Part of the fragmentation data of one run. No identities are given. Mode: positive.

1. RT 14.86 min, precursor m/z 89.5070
(77.999, 9); (86.006, 9); (87.004, 100)

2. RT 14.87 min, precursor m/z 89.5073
(77.003, 3); (77.999, 17); (82.998, 4); (86.006, 11); (87.004, 100)

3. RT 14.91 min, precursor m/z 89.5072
(77.999, 20); (82.998, 5); (86.005, 4); (87.004, 100); (88.006, 2)

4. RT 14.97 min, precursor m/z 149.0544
(74.937, 4); (90.889, 9); (90.948, 4); (91.941, 6); (97.967, 5); (102.950, 6); (103.948, 7); (105.968, 18); (108.956, 6); (110.069, 7); (113.964, 8); (114.933, 6); (116.993, 4); (118.942, 6); (120.022, 7); (121.964, 8); (123.966, 100); (124.977, 6); (126.938, 6); (131.973, 13); (132.002, 8); (132.932, 8); (132.959, 6); (133.961, 60); (142.965, 8)

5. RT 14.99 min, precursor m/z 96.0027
(76.998, 4); (78.000, 22); (82.997, 3); (86.007, 5); (87.005, 100); (88.006, 8); (89.002, 3); (89.941, 7); (90.947, 7); (91.950, 2); (93.001, 3)

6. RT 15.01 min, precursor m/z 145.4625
(80.939, 5); (100.946, 5); (114.958, 6); (118.941, 3); (121.966, 100); (122.972, 10); (123.966, 51); (130.955, 6); (131.963, 35); (132.965, 5); (133.963, 12)

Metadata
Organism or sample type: Citrus sinensis
Instrument: maXis 4G
Material: leaf
Extract: ethanol
Strain: Valencia orange
Data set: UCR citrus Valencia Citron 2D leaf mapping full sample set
